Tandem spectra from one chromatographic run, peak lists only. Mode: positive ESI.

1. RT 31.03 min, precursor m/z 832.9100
Strong: [589.458]
Medium: [539.371 / 815.480]
Weak: [313.344 / 351.211 / 577.207 / 587.393]

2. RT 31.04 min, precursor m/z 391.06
Strong: [148.990]
Medium: [167.013 / 279.116 / 372.024]
Weak: [112.962 / 194.981 / 195.998 / 260.045 / 260.870 / 330.160 / 331.262 / 348.078 / 355.243 / 373.131]

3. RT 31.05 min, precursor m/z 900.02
Strong: [881.256]
Medium: [621.488 / 622.464 / 863.108 / 880.446 / 882.278]
Weak: [291.286 / 309.263 / 335.171 / 467.338 / 513.154 / 553.062 / 557.410 / 558.377 / 601.555 / 623.478 / 698.636 / 699.454 / 700.478 / 704.898 / 706.813 / 723.318 / 749.306 / 755.319 / 756.156 / 791.143 / 792.171 / 793.435 / 811.355 / 837.323 / 838.431 / 845.012 / 848.945 / 864.172 / 883.339]

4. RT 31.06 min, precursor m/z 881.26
Strong: [621.554]
Medium: [311.102 / 616.438 / 791.247 / 862.991]
Weak: [291.183 / 311.801 / 315.179 / 325.013 / 335.379 / 353.277 / 361.422 / 362.960 / 387.361 / 511.589 / 513.203 / 553.094 / 557.131 / 593.394 / 599.538 / 614.583 / 615.462 / 622.536 / 639.724 / 643.266 / 645.594 / 660.848 / 669.149 / 705.064 / 755.326 / 773.379 / 793.280 / 819.222 / 837.344 / 863.903 / 867.485]

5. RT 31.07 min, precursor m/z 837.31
Strong: [291.256 / 317.151 / 335.178 / 576.569]
Medium: [247.219 / 279.226 / 299.174 / 309.188 / 311.283 / 319.148 / 343.125 / 353.176 / 387.279 / 397.264 / 441.250 / 469.058 / 472.496 / 485.128 / 529.363 / 557.240 / 573.211 / 575.519 / 617.391 / 661.338 / 711.460 / 749.273 / 793.428]
Weak: [261.114 / 326.824 / 363.299 / 367.141 / 405.486 / 423.177 / 607.602 / 623.265 / 649.525]

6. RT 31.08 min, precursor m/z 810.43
Strong: [791.453 / 792.473]
Medium: [793.306]
Weak: [257.238 / 291.200 / 335.156 / 353.276 / 397.142 / 441.254 / 480.281 / 481.218 / 482.283 / 483.282 / 549.395 / 550.570 / 568.482 / 569.480 / 586.449 / 587.557 / 613.492 / 749.581 / 773.436 / 774.603]

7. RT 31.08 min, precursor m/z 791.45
Strong: [480.261 / 482.307 / 568.530]
Medium: [257.221 / 276.218 / 294.259 / 550.446 / 569.484 / 586.379 / 613.368 / 773.477 / 774.567]
Weak: [259.311 / 271.321 / 274.319 / 277.285 / 280.287 / 289.200 / 292.310 / 336.383 / 354.223 / 356.200 / 374.366 / 390.359 / 408.382 / 466.297 / 481.460 / 483.402 / 494.331 / 522.538 / 551.526 / 587.564 / 614.388 / 687.453 / 745.570 / 747.569]

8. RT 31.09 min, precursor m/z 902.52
Strong: [574.346 / 592.305 / 624.470 / 884.174]
Medium: [575.457 / 593.295 / 623.489 / 625.520 / 842.497 / 883.139]
Weak: [264.109 / 293.273 / 313.222 / 385.298 / 392.154 / 426.269 / 427.222 / 444.276 / 500.494 / 514.281 / 515.402 / 532.500 / 555.093 / 556.352 / 695.429 / 696.522 / 706.981 / 798.563 / 813.444 / 843.553 / 846.428 / 865.935 / 873.833 / 885.370]

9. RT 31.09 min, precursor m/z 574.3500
Strong: [514.378]
Medium: [204.129 / 245.983 / 264.168 / 385.214 / 413.206 / 515.300]
Weak: [169.157 / 170.034 / 172.045 / 172.997 / 173.936 / 185.004 / 186.062 / 199.255 / 207.923 / 213.254 / 227.041 / 235.202 / 292.994 / 294.935 / 303.248 / 309.286 / 320.149 / 360.985 / 381.215 / 412.325 / 414.384 / 428.458 / 430.224 / 486.230 / 530.035 / 546.076 / 555.441 / 556.464 / 557.216]

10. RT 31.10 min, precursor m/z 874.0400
Strong: [593.324 / 594.255 / 854.485 / 855.340 / 856.247]
Medium: [533.273 / 534.342 / 535.390 / 560.263 / 575.480 / 595.351 / 606.378 / 617.385 / 629.326 / 641.023 / 647.489 / 740.503 / 805.706 / 808.160 / 816.388 / 829.525 / 837.162 / 840.496 / 841.472 / 842.694 / 844.926 / 863.868]
Weak: [503.066 / 519.069 / 543.174 / 612.533 / 631.367 / 780.245 / 789.449 / 825.424 / 828.587]

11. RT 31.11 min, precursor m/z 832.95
Strong: [589.431]
Medium: [539.257 / 815.283]
Weak: [313.253 / 351.323 / 577.184 / 587.440 / 813.883]

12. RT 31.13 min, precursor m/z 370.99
Strong: [194.971 / 283.145 / 287.123 / 329.123 / 352.928]
Medium: [133.158 / 179.121 / 208.899 / 221.260 / 227.085 / 268.762 / 270.016 / 295.070 / 311.806 / 327.103 / 328.132 / 343.180 / 343.996 / 351.844]
Weak: [193.847 / 244.904 / 293.897]

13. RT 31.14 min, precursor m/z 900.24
Strong: [623.490 / 881.335 / 882.302 / 883.325]
Medium: [621.415 / 622.488 / 863.193 / 880.591]
Weak: [291.228 / 311.200 / 335.272 / 397.366 / 423.215 / 485.240 / 529.231 / 555.180 / 557.287 / 601.528 / 615.414 / 634.421 / 664.254 / 699.479 / 700.531 / 701.458 / 704.728 / 706.134 / 706.960 / 745.769 / 756.579 / 794.634 / 811.469 / 845.330 / 846.167 / 862.231 / 864.211 / 865.150]

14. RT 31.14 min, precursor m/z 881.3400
Strong: [616.451 / 621.517 / 863.159]
Medium: [279.087 / 291.288 / 397.147 / 422.939 / 513.187 / 531.260 / 614.642 / 615.589 / 622.579 / 639.519 / 655.209 / 687.500 / 705.059 / 755.301 / 791.283 / 862.186 / 864.469]
Weak: [317.247 / 333.136 / 335.128 / 343.248 / 367.989 / 369.131 / 441.056 / 597.225 / 598.373 / 602.046 / 608.380 / 646.223 / 719.532 / 724.013 / 773.311 / 837.542]

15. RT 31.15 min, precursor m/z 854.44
Strong: [837.281]
Medium: [291.259 / 838.348]
Weak: [255.018 / 265.119 / 299.181 / 309.120 / 317.277 / 323.094 / 335.163 / 343.205 / 353.111 / 378.828 / 397.273 / 441.278 / 469.116 / 485.171 / 513.098 / 529.144 / 557.354 / 573.313 / 576.567 / 579.635 / 617.361 / 645.345 / 661.375 / 705.255 / 711.282 / 749.245 / 793.370 / 835.036 / 835.845]

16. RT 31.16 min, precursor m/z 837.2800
Strong: [291.256 / 317.137 / 335.187 / 353.079 / 441.079 / 529.142 / 711.380 / 749.413 / 793.468]
Medium: [247.210 / 264.992 / 273.186 / 279.017 / 289.242 / 299.174 / 305.227 / 306.940 / 309.139 / 343.279 / 345.388 / 397.438 / 405.330 / 425.385 / 431.286 / 484.890 / 511.005 / 513.306 / 555.261 / 573.131 / 576.364 / 617.327 / 643.244 / 705.300 / 726.592 / 731.284 / 792.818]

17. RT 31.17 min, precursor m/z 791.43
Strong: [480.259 / 568.447]
Medium: [257.241 / 294.271 / 482.283 / 550.573 / 586.496 / 613.284 / 773.512]
Weak: [259.270 / 271.280 / 274.220 / 275.204 / 276.288 / 277.254 / 280.149 / 289.332 / 292.201 / 312.389 / 336.328 / 352.303 / 354.249 / 390.367 / 408.336 / 466.268 / 494.377 / 522.565 / 540.593 / 611.394 / 728.632 / 745.496 / 747.355]

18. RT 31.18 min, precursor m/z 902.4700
Strong: [574.346 / 592.268 / 624.459 / 884.174]
Medium: [575.425 / 593.346 / 623.470 / 625.506 / 842.522 / 883.243 / 885.350]
Weak: [264.106 / 313.252 / 385.186 / 426.319 / 500.273 / 514.338 / 515.291 / 532.558 / 538.357 / 556.327 / 557.132 / 561.304 / 603.484 / 604.866 / 695.552 / 696.591 / 705.413 / 706.950 / 758.630 / 775.057 / 843.361 / 859.392 / 863.917 / 865.605 / 882.146]

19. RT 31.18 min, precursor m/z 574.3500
Strong: [264.083 / 514.390]
Medium: [211.208 / 246.038 / 311.330 / 385.269 / 515.416 / 556.424]
Weak: [170.020 / 190.154 / 192.940 / 195.241 / 196.938 / 201.124 / 204.023 / 209.113 / 212.837 / 215.175 / 223.093 / 239.055 / 279.237 / 293.207 / 298.076 / 309.164 / 366.262 / 368.235 / 403.418 / 413.443 / 425.379 / 428.099 / 437.961 / 441.301 / 455.083 / 470.499 / 531.366 / 557.378]

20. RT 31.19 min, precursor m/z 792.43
Strong: [569.494]
Medium: [257.164 / 294.340 / 480.306 / 481.289 / 482.309 / 483.326 / 551.538 / 568.599 / 570.443 / 587.459 / 614.339 / 774.501]
Weak: [258.197 / 274.144 / 275.158 / 276.183 / 277.274 / 278.282 / 293.264 / 295.271 / 337.320 / 354.307 / 408.275 / 495.012 / 523.285 / 541.435 / 550.523 / 552.552 / 586.416 / 588.411 / 612.364 / 613.421 / 746.545 / 756.605 / 775.541]

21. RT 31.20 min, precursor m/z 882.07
Strong: [589.366 / 833.006]
Medium: [539.226 / 831.074 / 832.376]
Weak: [285.295 / 311.292 / 313.307 / 537.462 / 570.370 / 574.416 / 577.115 / 579.509 / 580.475 / 587.419 / 592.398 / 606.141 / 607.169 / 621.516 / 718.230 / 815.429 / 847.213 / 850.405 / 862.498 / 863.615 / 864.457 / 865.204]

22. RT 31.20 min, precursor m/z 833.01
Strong: [589.492]
Medium: [539.262 / 588.354]
Weak: [277.300 / 351.230 / 577.231 / 578.151 / 587.425 / 605.972 / 813.442 / 814.532 / 815.341]

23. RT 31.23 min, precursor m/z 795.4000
Strong: [777.419]
Medium: [480.277 / 554.497]
Weak: [257.175 / 275.262 / 280.330 / 536.541 / 572.417 / 599.352 / 759.526 / 776.785 / 778.360]

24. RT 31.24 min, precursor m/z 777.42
Strong: [480.331 / 554.409]
Medium: [257.204 / 280.293 / 536.559 / 572.466 / 599.386 / 759.561]
Weak: [248.104 / 255.122 / 263.277 / 272.197 / 274.235 / 275.199 / 292.275 / 294.248 / 298.067 / 322.315 / 340.304 / 376.289 / 394.287 / 466.262 / 508.538 / 524.598 / 526.434 / 731.609 / 758.906]

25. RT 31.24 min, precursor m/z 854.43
Strong: [837.268]
Medium: [291.219 / 838.331]
Weak: [247.242 / 265.233 / 279.114 / 299.136 / 305.225 / 309.005 / 317.310 / 335.213 / 343.198 / 353.204 / 397.204 / 423.058 / 441.228 / 467.006 / 469.516 / 485.191 / 513.108 / 529.021 / 573.326 / 599.182 / 601.143 / 643.033 / 661.171 / 705.323 / 711.310 / 749.357 / 793.402 / 804.933 / 819.112 / 835.468]

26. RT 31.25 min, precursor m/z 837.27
Strong: [291.248 / 749.368]
Medium: [247.187 / 254.914 / 299.275 / 305.263 / 309.134 / 317.396 / 319.274 / 335.147 / 343.276 / 353.137 / 379.222 / 397.025 / 441.228 / 529.191 / 557.205 / 573.401 / 576.711 / 705.164 / 711.192 / 793.492]
Weak: [235.245 / 262.958 / 265.234 / 275.277 / 278.950 / 289.011 / 387.201 / 425.008 / 579.151 / 594.621 / 601.077 / 661.493 / 805.688 / 819.262]

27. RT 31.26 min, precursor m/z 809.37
Strong: [791.463]
Medium: [568.478 / 790.855]
Weak: [257.161 / 294.351 / 480.297 / 482.402 / 494.380 / 550.480 / 586.413 / 613.301 / 773.445 / 789.403 / 792.500]

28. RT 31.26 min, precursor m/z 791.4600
Strong: [480.317 / 568.474]
Medium: [257.233 / 294.293 / 482.224 / 550.486 / 586.508 / 613.356 / 773.459]
Weak: [259.088 / 271.213 / 274.131 / 275.300 / 276.236 / 277.270 / 292.294 / 312.244 / 336.330 / 354.229 / 376.377 / 390.361 / 408.243 / 462.400 / 466.355 / 494.287 / 495.329 / 522.656 / 538.549 / 569.654 / 585.796 / 745.516]

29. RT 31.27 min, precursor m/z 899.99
Strong: [881.252]
Medium: [621.461 / 622.527 / 863.137 / 880.461 / 882.275]
Weak: [291.243 / 309.049 / 335.078 / 353.220 / 397.129 / 467.458 / 553.009 / 563.609 / 566.075 / 574.398 / 601.287 / 683.362 / 699.539 / 701.354 / 704.675 / 705.654 / 745.310 / 755.256 / 791.135 / 792.173 / 793.215 / 837.578 / 844.466 / 845.396 / 846.377 / 864.278 / 866.272 / 871.525 / 872.777 / 883.206]

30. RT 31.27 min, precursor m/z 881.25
Strong: [621.423]
Medium: [291.209 / 615.620 / 616.438 / 705.016 / 791.015 / 863.203]
Weak: [293.337 / 311.299 / 317.245 / 343.305 / 353.204 / 369.283 / 501.372 / 511.457 / 513.313 / 573.288 / 593.503 / 601.355 / 612.140 / 614.380 / 617.230 / 622.239 / 623.366 / 655.451 / 669.310 / 701.111 / 773.122 / 793.439 / 828.667 / 837.386 / 839.095 / 845.427 / 862.253 / 863.902 / 864.712]

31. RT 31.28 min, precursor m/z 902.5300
Strong: [574.342 / 592.283 / 624.470 / 884.101]
Medium: [426.324 / 514.381 / 575.350 / 593.342 / 623.394 / 625.530 / 842.526 / 843.572 / 883.013 / 885.055]
Weak: [264.158 / 293.254 / 385.397 / 408.428 / 427.521 / 458.046 / 482.375 / 515.337 / 556.264 / 601.466 / 603.372 / 629.672 / 695.546 / 696.499 / 813.393 / 847.758 / 848.522 / 855.252 / 865.322 / 866.390 / 871.446 / 887.939]

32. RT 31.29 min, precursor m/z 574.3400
Strong: [514.357]
Medium: [190.135 / 247.231 / 264.118 / 385.176 / 515.352]
Weak: [155.011 / 166.167 / 170.181 / 179.165 / 195.114 / 197.113 / 199.032 / 204.112 / 206.202 / 223.158 / 224.892 / 235.079 / 246.168 / 283.145 / 291.199 / 323.353 / 326.146 / 380.128 / 386.246 / 415.315 / 428.234 / 452.209 / 458.426 / 459.500 / 483.452 / 500.426 / 504.264 / 530.222 / 546.680 / 556.528]

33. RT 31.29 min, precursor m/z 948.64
Strong: [931.396]
Medium: [670.462 / 930.243]
Weak: [265.148 / 297.222 / 309.135 / 311.224 / 341.225 / 353.226 / 385.246 / 397.192 / 441.267 / 485.281 / 517.293 / 529.263 / 561.180 / 573.200 / 591.252 / 617.573 / 623.506 / 649.175 / 661.199 / 669.503 / 671.469 / 679.418 / 711.298 / 833.375 / 843.457 / 886.747 / 887.543 / 903.405 / 912.496 / 913.396 / 921.851 / 929.104 / 932.483]

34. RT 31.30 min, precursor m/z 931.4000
Strong: [670.466 / 912.495]
Medium: [385.275 / 679.362 / 700.416 / 887.424 / 894.539 / 913.698]
Weak: [265.186 / 307.167 / 311.191 / 327.199 / 341.272 / 353.082 / 368.221 / 386.386 / 397.483 / 439.071 / 441.195 / 485.224 / 529.437 / 547.328 / 617.299 / 623.452 / 649.148 / 666.165 / 671.452 / 711.440 / 799.209 / 843.628 / 864.568 / 876.489 / 877.769 / 895.358 / 911.497 / 917.331]

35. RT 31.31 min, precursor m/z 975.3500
Strong: [723.210 / 887.364 / 931.510]
Medium: [265.100 / 297.349 / 309.068 / 341.258 / 352.686 / 353.327 / 385.173 / 397.300 / 441.169 / 485.199 / 529.411 / 561.258 / 573.318 / 579.424 / 605.178 / 618.730 / 623.424 / 679.499 / 711.361 / 732.111 / 755.392 / 799.644 / 804.794 / 812.782 / 843.594 / 846.135 / 869.551 / 903.327]
Weak: [310.943 / 572.701 / 649.310 / 892.497 / 915.338]

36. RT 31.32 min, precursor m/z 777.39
Strong: [480.280 / 554.441]
Medium: [257.269 / 280.288 / 536.460 / 572.439 / 599.419 / 759.552]
Weak: [248.032 / 263.264 / 274.140 / 275.246 / 292.154 / 322.360 / 324.323 / 340.334 / 376.207 / 466.308 / 508.680 / 730.940 / 731.638 / 758.489]

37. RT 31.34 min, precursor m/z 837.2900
Strong: [247.096 / 291.113 / 309.374 / 335.171 / 749.192 / 793.409]
Medium: [235.062 / 255.069 / 261.222 / 265.144 / 273.164 / 294.960 / 299.145 / 305.163 / 308.758 / 311.133 / 317.206 / 353.096 / 387.379 / 397.099 / 441.265 / 466.229 / 469.387 / 485.164 / 513.228 / 529.086 / 573.273 / 575.455 / 576.415 / 617.524 / 661.641 / 687.120 / 704.999 / 705.624 / 711.377 / 724.841]

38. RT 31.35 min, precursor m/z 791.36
Strong: [480.309 / 568.518]
Medium: [257.269 / 294.349 / 482.352 / 550.625 / 586.496 / 613.398 / 773.438]
Weak: [259.171 / 271.270 / 274.171 / 275.289 / 277.310 / 289.320 / 292.325 / 336.307 / 354.273 / 376.357 / 390.460 / 408.364 / 462.372 / 464.445 / 466.165 / 494.309 / 495.466 / 497.377 / 522.621 / 538.478 / 540.575 / 550.013 / 567.433 / 585.430 / 599.387 / 745.487 / 755.718]

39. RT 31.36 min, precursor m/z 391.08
Strong: [148.908 / 279.065]
Medium: [166.868 / 372.000]
Weak: [112.892 / 195.009 / 196.020 / 361.031 / 362.234 / 372.988]

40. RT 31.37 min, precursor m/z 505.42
Strong: [496.877]
Medium: [370.830 / 487.222 / 488.446]
Weak: [199.053 / 221.102 / 281.041 / 282.045 / 341.129 / 355.828 / 362.180 / 362.803 / 378.260 / 385.325 / 399.745 / 416.047 / 420.878 / 427.039 / 474.158 / 475.153 / 476.224 / 477.249 / 486.258 / 495.250 / 497.768 / 499.025]

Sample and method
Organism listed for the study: Uncultured marine microbial community
Acquired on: LTQ
Setting: water column depth 140 m
Method: positive ionization, LTQ
Material: marine particulate organic matter
Extract: intact polar lipids
Project: Intact Polar Lipids from Marine Particulate Org Surface
